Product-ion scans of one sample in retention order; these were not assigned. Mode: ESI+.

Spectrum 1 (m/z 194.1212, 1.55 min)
188.925:4 184.908:7 180.994:6 172.958:12 163.038:8 154.077:6 150.913:11 149.106:7 141.149:5 140.981:10 135.043:100 133.027:7 133.002:7 132.903:7 107.047:43 99.984:6 98.058:9 88.930:8

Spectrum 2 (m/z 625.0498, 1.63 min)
623.032:17 622.029:100 540.007:11 477.989:5

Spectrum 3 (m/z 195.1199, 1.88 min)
192.939:9 190.950:12 179.091:7 172.954:10 170.913:7 168.922:8 152.933:11 151.905:7 148.990:8 147.957:11 141.968:6 136.046:11 135.044:100 134.995:8 121.040:7 120.079:9 115.009:12 113.963:12 109.961:13 107.049:67 106.073:8 98.061:41

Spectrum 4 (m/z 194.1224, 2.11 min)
166.945:7 160.999:5 160.979:10 160.910:6 136.934:7 136.044:7 135.043:100 132.924:7 132.901:7 131.950:7 128.936:8 113.934:9 108.054:16 107.049:38 96.070:9 92.898:6 84.960:8 82.931:12 81.035:5 80.942:7 79.055:17 78.998:5

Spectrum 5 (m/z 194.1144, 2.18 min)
194.117:22 192.098:6 190.958:7 186.933:10 172.041:7 154.076:6 152.946:7 147.954:5 136.049:20 135.044:100 133.928:8 107.047:63 103.947:6 97.933:7 90.905:8 82.936:9

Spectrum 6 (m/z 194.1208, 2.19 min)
194.117:10 189.052:5 176.069:5 164.063:5 150.938:5 136.049:14 135.042:100 132.916:6 113.943:7 107.050:73 83.072:4 80.996:5

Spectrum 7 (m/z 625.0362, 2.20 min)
623.031:16 622.028:100 558.016:4 540.006:12 477.989:5

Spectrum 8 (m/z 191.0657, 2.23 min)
176.038:11 151.970:8 135.043:100 132.910:9 120.079:7 107.049:79 105.917:7 105.067:13 102.973:10 98.966:9 92.056:10 84.960:12 82.933:11

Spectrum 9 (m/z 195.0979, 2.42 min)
184.969:9 178.134:8 178.063:5 166.964:6 156.978:6 153.139:4 151.007:5 141.948:4 136.046:10 135.043:100 127.041:9 115.959:7 112.022:7 108.053:13 107.050:72

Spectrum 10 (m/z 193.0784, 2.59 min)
188.921:7 183.031:11 170.056:6 169.972:6 164.010:7 151.051:8 138.021:5 135.043:100 126.973:11 115.051:10 108.051:8 107.048:39 88.021:8

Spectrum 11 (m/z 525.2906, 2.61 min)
525.287:100 481.114:8 462.817:4 444.222:9 428.006:6 397.810:6 391.200:8 389.097:6 389.054:5 374.824:4 361.125:10 356.168:5 355.214:8 344.815:8 330.952:8 329.994:9 325.009:4 324.932:10 311.124:7 308.957:6 300.911:9 293.095:7 292.190:4 291.895:7 291.017:9 258.999:7 238.091:13 217.932:8 206.924:7 175.100:7 167.061:9 163.001:6 143.081:7 131.081:6 120.078:6 86.094:7

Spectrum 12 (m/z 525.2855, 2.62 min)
525.288:100 523.281:8 505.285:9 493.310:13 445.840:5 445.428:13 394.908:9 387.174:8 384.654:14 312.096:11 303.123:11 298.038:10 295.109:8 293.080:14 260.944:9 251.126:7 212.096:10 156.955:5 136.078:11 111.073:6 110.072:8

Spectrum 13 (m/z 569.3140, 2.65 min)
569.316:100 567.277:11 520.709:8 518.134:8 493.083:8 488.868:5 457.963:9 448.819:7 431.861:8 424.917:9 420.676:8 408.866:5 396.914:7 386.814:9 340.871:5 332.946:6 282.062:7 273.997:10 273.087:5 261.078:12 210.997:9 199.104:8 157.136:7 139.004:10 136.072:10 120.080:9

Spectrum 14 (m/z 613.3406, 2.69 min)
613.346:100 583.847:14 577.155:8 557.964:8 549.777:10 515.067:8 510.126:11 499.282:10 474.808:10 452.868:8 444.521:8 440.895:9 438.947:11 435.200:9 422.265:7 413.950:11 375.881:8 366.899:8 319.076:11 311.138:11 305.930:9 300.913:9 295.081:11 289.143:14 279.935:12 262.919:9 229.144:9 226.124:10 220.107:7 202.893:9 165.120:8 129.101:22 127.037:12 115.961:9 86.098:14 84.079:15

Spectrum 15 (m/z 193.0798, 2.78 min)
180.905:9 169.993:9 168.977:8 166.095:7 157.018:8 146.071:8 136.046:6 135.044:100 133.067:7 121.048:6 117.036:7 115.051:8 113.960:7 107.049:62 94.063:7

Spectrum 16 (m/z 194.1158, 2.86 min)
194.117:14 177.056:7 152.115:6 150.981:9 136.043:6 135.044:100 133.930:5 133.063:8 122.098:7 120.076:7 115.999:8 114.903:8 107.049:27 104.024:5 97.064:8 95.048:8 90.903:6 84.960:8

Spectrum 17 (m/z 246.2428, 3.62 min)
246.241:100 240.984:9 229.235:16 228.231:19 224.912:6 214.917:4 202.215:6 201.013:6 184.206:5 174.943:4 165.116:7 158.095:7 155.079:5 143.002:7 136.122:4 123.083:7 120.082:16 108.998:5 106.088:31 102.093:6 98.059:5 88.075:8 84.959:23

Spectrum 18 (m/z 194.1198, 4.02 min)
194.117:26 167.019:11 161.023:8 136.047:21 135.044:100 128.935:4 117.060:12 107.048:36 106.072:7 84.963:9

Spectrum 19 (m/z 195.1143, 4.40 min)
195.117:12 191.023:5 147.038:7 141.140:8 136.047:14 135.113:5 135.044:100 107.048:18 91.056:8 91.031:6

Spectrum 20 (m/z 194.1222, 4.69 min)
190.867:6 166.028:5 160.925:7 152.951:6 147.029:10 136.051:16 135.044:100 135.015:9 133.924:6 123.043:10 108.053:8 107.051:52 98.061:8 95.049:4

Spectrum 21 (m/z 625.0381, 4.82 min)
623.032:18 622.029:100 558.014:5 540.006:15 477.989:8

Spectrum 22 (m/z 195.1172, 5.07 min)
177.078:6 172.947:5 135.043:100 113.908:5 107.050:43 91.055:5 84.934:5

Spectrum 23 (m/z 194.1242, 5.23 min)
194.123:16 189.018:6 150.106:6 136.048:6 135.094:9 135.044:100 108.931:8 107.048:71 105.068:5 98.058:7 77.040:6

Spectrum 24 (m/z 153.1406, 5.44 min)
153.139:100 111.093:10 108.073:9 96.081:28 94.052:8

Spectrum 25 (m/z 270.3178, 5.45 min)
270.315:100 187.225:6 186.223:33 184.205:3 102.126:4 85.101:1

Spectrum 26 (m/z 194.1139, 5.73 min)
194.118:11 192.102:4 191.018:11 176.084:7 172.988:5 160.897:5 154.073:5 149.106:8 137.053:7 136.046:21 135.044:100 131.972:6 129.991:6 121.053:6 108.051:8 107.049:91 77.037:18

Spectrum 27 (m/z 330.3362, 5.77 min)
330.341:100 312.322:20 286.309:8 277.137:9 265.196:11 250.936:12 248.864:6 241.069:10 211.138:9 164.919:8 156.893:11 154.972:7 132.929:12 107.088:11 88.073:8 75.023:11

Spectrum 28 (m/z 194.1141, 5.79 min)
170.916:5 168.924:6 154.967:7 135.043:100 130.895:8 122.032:6 108.052:6 107.049:80 98.060:7

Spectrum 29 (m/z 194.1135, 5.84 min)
172.977:4 170.960:9 149.111:8 136.050:14 135.042:100 131.018:7 110.912:9 108.052:9 107.050:42 96.994:7 79.053:7

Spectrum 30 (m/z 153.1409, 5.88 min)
153.139:100 125.106:24 96.078:11

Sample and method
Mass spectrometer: maXis
Sample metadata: method: polar C18 reverse phase, positive ESI, maXis Q-ToF; run type: blank
Title: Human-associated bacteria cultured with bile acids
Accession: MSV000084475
